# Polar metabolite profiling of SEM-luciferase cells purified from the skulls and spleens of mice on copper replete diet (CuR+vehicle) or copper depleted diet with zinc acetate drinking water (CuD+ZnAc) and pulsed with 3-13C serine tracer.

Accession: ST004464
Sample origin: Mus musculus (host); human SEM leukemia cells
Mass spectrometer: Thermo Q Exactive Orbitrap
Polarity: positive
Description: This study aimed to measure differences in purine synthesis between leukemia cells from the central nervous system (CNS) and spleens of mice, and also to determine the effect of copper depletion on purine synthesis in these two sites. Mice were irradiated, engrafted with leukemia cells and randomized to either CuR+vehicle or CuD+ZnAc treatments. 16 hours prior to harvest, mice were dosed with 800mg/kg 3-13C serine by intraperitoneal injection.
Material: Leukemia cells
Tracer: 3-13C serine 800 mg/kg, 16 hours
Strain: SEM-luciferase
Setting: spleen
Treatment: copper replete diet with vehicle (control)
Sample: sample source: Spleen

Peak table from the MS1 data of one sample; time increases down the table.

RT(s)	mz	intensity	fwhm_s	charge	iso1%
322	433.306	9.7e4	25	-	-
323	143.081	8.0e5	30	-	-
323	159.076	4.5e5	17	-	-
323	152.034	1.5e5	14	-	-
323	129.065	1.2e5	17	-	-
323	126.054	1.1e5	38	-	-
323	283.069	1.0e5	16	-	-
323	242.153	9.4e4	18	-	-
324	547.976	4.1e5	52	-	-
324	90.055	3.9e5	35	-	-
324	196.096	1.3e5	37	-	-
324	792.574	1.3e5	18	-	-
325	141.065	6.0e5	20	-	-
325	135.101	1.2e5	10	-	-
325	242.170	1.1e5	31	-	-
325	98.096	1.1e5	36	-	-
326	130.164	1.8e5	14	-	-
326	202.070	1.5e5	29	-	-
326	152.070	1.3e5	46	-	-
326	160.017	1.2e5	17	-	-
328	294.072	1.3e6	5	-	-
328	383.074	1.1e6	7	-	-
328	73.076	1.0e6	8	-	-
328	112.086	8.9e5	5	-	-
328	428.059	8.8e5	6	-	-
328	275.080	8.3e5	5	-	-
328	276.062	8.2e5	8	-	-
328	349.071	7.7e5	7	-	-
328	101.071	7.1e5	5	-	-
328	347.056	6.5e5	8	-	-
328	332.047	6.3e5	7	-	-
328	201.086	5.5e5	5	-	-
328	348.040	5.1e5	7	-	-
328	240.046	4.7e5	9	-	-
328	174.039	4.5e5	24	-	-
328	365.064	4.0e5	9	-	-
328	219.094	3.8e5	45	-	-
328	140.081	3.6e5	9	-	-
328	409.055	3.0e5	18	-	-
328	249.102	3.0e5	9	-	-
328	258.053	3.0e5	7	-	-
328	198.087	2.4e5	43	-	-
328	166.070	2.2e5	24	-	-
328	189.086	1.9e5	27	-	-
328	151.096	1.9e5	24	-	-
328	214.069	1.7e5	38	-	-
328	172.060	1.3e5	30	-	-
328	171.076	1.3e5	36	-	-
328	432.255	1.3e5	50	-	-
328	305.145	1.2e5	30	-	-
328	102.057	1.1e5	23	-	-
328	152.047	9.8e4	25	-	-
329	192.050	1.3e6	24	-	-
329	204.111	1.1e5	22	-	-
330	210.059	3.1e5	31	-	-
330	74.023	2.0e5	21	-	-
330	750.375	1.9e5	53	1	53
330	256.169	1.2e5	38	-	-
330	186.148	1.0e5	25	-	-
331	118.121	1.3e5	44	-	-
331	476.277	9.4e4	8	-	-
331	413.119	8.9e4	24	-	-
331	419.091	8.9e4	6	-	-
334	104.070	1.3e6	22	-	-
334	152.056	4.1e5	21	-	-
334	211.179	1.4e5	46	-	-
334	370.149	8.7e4	27	-	-
336	383.074	8.8e5	6	-	-
336	410.051	7.4e5	6	-	-
336	332.047	6.7e5	17	-	-
336	388.029	6.2e5	6	-	-
336	182.190	4.7e5	52	-	-
336	348.040	4.2e5	8	-	-
336	366.048	4.1e5	7	-	-
336	293.088	3.4e5	14	-	-
336	118.081	2.9e5	6	-	-
336	84.080	2.7e5	21	-	-
336	215.064	2.3e5	21	-	-
336	396.373	1.4e5	31	-	-
336	156.029	1.3e5	14	-	-
336	297.123	1.2e5	36	-	-
336	439.357	1.2e5	51	-	-
336	116.143	1.2e5	39	-	-
336	420.296	1.1e5	38	-	-
336	262.084	1.1e5	38	-	-
336	350.289	1.1e5	20	-	-
336	556.408	1.0e5	25	-	-
336	170.084	1.0e5	7	-	-
336	702.503	9.8e4	27	-	-
337	428.059	3.9e5	17	-	-
337	146.044	1.8e5	32	-	-
337	216.193	8.7e4	14	-	-
338	174.127	1.4e5	59	-	-
338	144.138	8.9e4	30	-	-
339	134.117	3.2e5	17	-	-
340	846.876	1.4e5	18	-	-
340	172.096	1.1e5	27	-	-
343	185.164	3.2e5	18	-	-
344	119.016	5.2e5	39	-	-
344	275.079	3.4e5	6	-	-
344	545.996	2.3e5	9	-	-
344	205.117	1.1e5	17	-	-
345	146.117	1.1e6	10	1	9
345	118.081	4.0e5	45	-	-
345	116.064	2.3e5	12	-	-
345	136.042	1.6e5	31	-	-
345	244.074	1.3e5	12	-	-
345	152.034	1.2e5	28	-	-
345	460.951	1.2e5	33	-	-
346	73.084	2.8e5	25	-	-
346	199.143	1.2e5	38	-	-
346	255.200	1.1e5	14	-	-
346	443.309	1.1e5	14	-	-
346	398.956	1.1e5	18	-	-
347	282.110	2.0e5	14	-	-
347	192.074	1.3e5	33	-	-
348	445.310	9.7e4	8	-	-
348	766.501	9.2e4	18	-	-
348	419.091	9.1e4	9	-	-
348	217.102	8.9e4	10	-	-
349	77.091	7.0e5	28	-	-
349	116.065	4.4e5	10	-	-
349	242.153	3.9e5	22	-	-
349	459.949	3.6e5	44	-	-
349	514.025	1.9e5	12	-	-
349	200.183	1.5e5	66	-	-
349	162.008	1.3e5	18	-	-
349	131.085	1.0e5	17	-	-
349	476.277	8.7e4	23	-	-
351	128.143	3.3e5	15	-	-
351	120.044	1.3e5	63	-	-
351	377.307	1.2e5	12	-	-
351	836.585	1.1e5	7	-	-
352	116.066	7.9e5	7	-	-
352	159.112	3.5e5	108	-	-
352	123.096	1.3e5	17	-	-
352	173.164	9.6e4	10	-	-
352	221.014	9.4e4	7	-	-
353	500.972	1.8e5	16	-	-
353	284.089	1.8e5	28	-	-
353	242.218	1.3e5	25	-	-
353	261.061	1.1e5	28	-	-
353	116.058	1.0e5	6	-	-
353	815.435	1.0e5	10	-	-
354	286.024	2.1e5	28	-	-
354	203.137	9.9e4	18	-	-
355	852.860	4.1e5	23	1	36
355	118.122	3.4e5	17	-	-
355	512.010	1.4e5	7	-	-
355	839.886	1.3e5	30	-	-
355	429.363	1.0e5	21	-	-
355	299.150	1.0e5	18	-	-
356	183.061	3.4e5	32	-	-
356	206.075	3.1e5	24	-	-
358	166.051	1.5e5	30	-	-
358	208.062	1.4e5	8	-	-
359	157.169	3.5e5	20	-	-
359	456.892	1.4e5	18	-	-
359	124.024	1.3e5	18	-	-
359	396.373	1.3e5	8	-	-
360	116.066	1.2e6	12	-	-
360	81.044	4.4e5	194	-	-
360	238.070	2.3e5	12	-	-
360	443.279	2.2e5	22	-	-
360	404.097	2.0e5	18	-	-
360	247.134	1.1e5	6	-	-
360	146.165	1.0e5	31	-	-
360	120.092	8.7e4	17	-	-
361	786.133	1.4e6	17	-	-
361	118.074	9.4e5	26	-	-
361	304.139	4.6e5	16	-	-
361	146.026	2.0e5	13	-	-
361	788.138	1.7e5	13	-	-
361	280.081	1.5e5	13	-	-
361	171.076	1.5e5	12	-	-
361	513.052	1.5e5	17	-	-
361	483.379	1.3e5	38	-	-
361	382.324	1.3e5	9	-	-
361	747.575	1.2e5	21	-	-
361	88.021	1.0e5	25	-	-
361	240.104	9.8e4	18	-	-
361	371.174	9.6e4	5	-	-
361	175.147	9.0e4	6	-	-
362	116.104	4.5e5	25	-	-
362	273.064	3.1e5	14	-	-
362	201.159	2.4e5	14	-	-
362	176.127	2.2e5	59	-	-
362	270.066	1.5e5	7	-	-
362	394.142	1.3e5	10	-	-
362	124.039	1.1e5	27	-	-
362	183.076	1.1e5	9	-	-
363	226.119	7.2e5	17	-	-
363	636.007	3.9e5	15	-	-
363	373.153	2.6e5	10	-	-
363	429.264	2.4e5	14	-	-
363	838.135	1.6e5	14	-	-
363	147.047	1.1e5	7	-	-
363	213.158	9.9e4	22	-	-
364	121.081	4.0e5	26	-	-
364	469.371	1.9e5	14	-	-
364	806.910	1.8e5	12	-	-
366	116.077	3.7e5	29	-	-
366	116.080	2.0e5	16	-	-
367	542.926	2.9e5	15	-	-
367	439.076	2.0e5	10	-	-
367	214.226	1.4e5	16	-	-
367	244.123	1.3e5	6	-	-
367	201.086	1.1e5	13	-	-
368	787.136	5.1e5	17	-	-
368	116.037	4.9e5	10	-	-
368	116.105	3.5e5	6	-	-
368	116.078	3.3e5	15	-	-
368	247.123	3.0e5	21	-	-
368	184.060	2.2e5	9	-	-
368	270.137	1.7e5	12	-	-
368	281.104	1.7e5	12	-	-
369	139.050	1.0e6	16	-	-
369	244.088	8.8e5	13	-	-
369	217.115	7.4e5	18	-	-
369	157.060	6.9e5	16	-	-
369	187.107	5.7e5	20	-	-
369	182.047	5.3e5	16	-	-
369	258.101	4.3e5	18	-	-
369	283.123	4.2e5	20	-	-
369	310.164	3.8e5	16	-	-
369	261.137	3.7e5	21	-	-
369	176.037	3.4e5	15	-	-
369	366.986	3.3e5	17	-	-
369	410.947	2.7e5	8	-	-
369	343.243	2.5e5	51	-	-
369	221.089	2.3e5	11	-	-
369	158.026	2.1e5	13	-	-
369	360.999	1.5e5	13	-	-
370	478.145	1.4e6	18	2	44
370	189.123	1.2e6	13	-	-
370	322.063	1.1e6	17	-	-
370	206.100	7.0e5	17	-	-
370	155.010	6.8e5	17	-	-
370	955.318	4.7e5	15	-	-
370	303.071	4.4e5	18	-	-
370	202.070	4.4e5	31	-	-
370	350.961	4.3e5	23	-	-
370	457.086	4.0e5	18	-	-
370	186.196	3.8e5	97	-	-
370	205.189	2.1e5	13	-	-
370	119.085	2.1e5	8	-	-
370	314.111	2.1e5	11	-	-
370	824.117	2.0e5	10	-	-
370	357.197	1.8e5	32	-	-
370	347.081	1.7e5	21	-	-
370	176.992	1.5e5	10	-	-
370	230.171	1.4e5	8	-	-
370	467.355	1.2e5	8	-	-
371	384.134	5.8e5	16	-	-
371	778.485	5.5e5	31	1	56
371	75.075	4.5e5	24	-	-
371	814.431	3.4e5	39	-	-
371	192.086	2.5e5	20	-	-
371	732.520	2.2e5	49	-	-
371	363.075	2.0e5	13	-	-
371	127.050	1.9e5	18	-	-
371	380.136	1.7e5	7	-	-
371	709.459	1.1e5	18	-	-
373	442.074	6.9e5	20	-	-
373	501.360	4.7e5	23	-	-
373	173.055	4.4e5	54	-	-
373	359.237	3.1e5	18	-	-
373	768.522	2.9e5	24	-	-
373	260.069	2.7e5	31	-	-
373	263.087	2.5e5	22	-	-
373	247.082	2.2e5	17	-	-
373	441.078	1.9e5	14	-	-
373	155.033	1.8e5	18	-	-
373	71.938	1.3e5	16	-	-
374	116.067	1.0e6	8	-	-
374	115.123	8.5e5	100	-	-
374	160.096	6.3e5	28	-	-
374	382.115	4.9e5	24	-	-
374	171.089	3.9e5	16	-	-
374	149.044	2.5e5	20	-	-
374	744.520	2.1e5	41	-	-
374	813.652	2.0e5	15	-	-
374	809.556	2.0e5	48	-	-
374	168.065	1.8e5	18	-	-
375	463.063	1.4e6	16	1	15
375	185.091	1.3e6	5	-	-
375	151.097	1.3e6	9	-	-
375	171.112	1.2e6	83	-	-
375	233.072	1.2e6	13	-	-
375	125.070	1.0e6	8	-	-
375	249.102	8.9e5	5	-	-
375	126.102	8.1e5	6	-	-
375	275.079	8.0e5	21	-	-
375	85.076	7.2e5	3	-	-
375	157.096	6.8e5	5	-	-
375	203.102	6.5e5	5	-	-
375	143.081	6.3e5	6	-	-
375	485.041	5.7e5	6	-	-
375	111.055	5.6e5	11	-	-
375	480.086	5.3e5	11	-	-
375	289.063	5.1e5	18	-	-
375	182.091	5.1e5	11	-	-
375	257.071	5.1e5	20	-	-
375	213.096	4.8e5	15	-	-
375	190.107	4.8e5	10	-	-
375	182.071	4.4e5	6	-	-
375	231.093	4.2e5	7	-	-
375	113.023	4.0e5	23	-	-
375	462.066	3.9e5	16	-	-
375	167.081	3.6e5	28	-	-
375	526.398	3.3e5	200	-	-
375	128.070	3.1e5	38	-	-
375	95.060	3.1e5	6	-	-
375	145.169	3.1e5	31	-	-
375	156.101	3.0e5	13	-	-
375	210.195	2.8e5	75	-	-
375	424.067	2.8e5	21	-	-
375	158.081	2.6e5	15	-	-
375	262.121	2.5e5	16	-	-
375	107.049	2.4e5	8	-	-
375	112.075	2.3e5	76	-	-
375	468.360	2.2e5	59	-	-
375	172.060	2.2e5	23	-	-
375	424.341	2.2e5	56	-	-
375	185.044	2.1e5	23	-	-
375	103.039	2.0e5	14	-	-
375	142.086	2.0e5	22	-	-
375	447.030	1.9e5	23	-	-
375	115.050	1.9e5	23	-	-
375	85.028	1.9e5	11	-	-
375	150.112	1.8e5	74	-	-
376	457.278	1.3e6	93	-	-
376	184.180	9.1e5	89	-	-
376	307.028	8.5e5	23	-	-
376	410.352	8.3e5	84	-	-
376	221.110	5.6e5	26	-	-
376	294.072	4.9e5	55	-	-
376	702.979	4.7e5	15	-	-
376	212.210	4.7e5	86	-	-
376	171.074	4.4e5	7	-	-
376	137.059	4.3e5	14	-	-
376	499.037	4.1e5	14	-	-
376	173.081	3.8e5	13	-	-
376	183.077	3.7e5	14	-	-
376	247.064	3.5e5	18	-	-
376	273.100	3.5e5	11	-	-
376	388.235	3.1e5	17	-	-
376	144.096	3.0e5	15	-	-
376	168.076	2.6e5	11	-	-
376	159.076	2.4e5	20	-	-
376	370.149	2.0e5	20	-	-
376	318.067	1.9e5	15	-	-
376	206.079	1.9e5	10	-	-
376	173.201	1.8e5	87	-	-
377	118.065	1.2e6	15	-	-
377	156.074	7.4e5	8	-	-
377	121.064	7.1e5	15	-	-
377	209.043	6.4e5	21	-	-
377	127.075	6.1e5	14	-	-
377	142.095	5.4e5	11	-	-
377	808.553	3.7e5	39	-	-
377	281.130	3.6e5	66	-	-
377	226.042	3.4e5	17	-	-
377	183.028	3.4e5	17	-	-
377	186.112	2.9e5	15	-	-
377	170.117	2.7e5	79	-	-
377	547.093	2.6e5	10	-	-
377	164.070	2.5e5	8	-	-
377	117.102	2.3e5	79	-	-
377	138.091	2.3e5	74	-	-
378	261.053	9.0e5	24	-	-
378	454.151	6.8e5	11	-	-
378	319.050	5.8e5	24	-	-
378	746.572	4.0e5	39	-	-
378	322.119	3.5e5	21	-	-
378	518.223	3.4e5	94	-	-
378	173.044	2.6e5	20	-	-
378	156.065	2.1e5	23	-	-
378	349.060	2.0e5	13	-	-
378	114.110	2.0e5	76	-	-
378	569.075	1.6e5	5	-	-
379	130.067	9.3e5	14	-	-
379	412.368	9.3e5	83	1	28
379	301.021	6.8e5	17	-	-
379	156.076	5.6e5	13	-	-
379	224.056	4.8e5	14	-	-
379	182.072	4.7e5	6	-	-
379	141.018	3.4e5	16	-	-
379	263.080	3.4e5	14	-	-
379	270.095	3.2e5	77	-	-
379	231.185	3.1e5	24	-	-
379	326.071	3.1e5	18	-	-
379	665.431	2.9e5	43	-	-
379	223.105	2.7e5	15	-	-
379	91.054	2.6e5	13	-	-
379	273.246	2.5e5	70	-	-
379	506.224	2.3e5	62	-	-
379	768.559	2.2e5	51	-	-
379	815.435	2.1e5	24	-	-
379	746.533	1.9e5	36	-	-
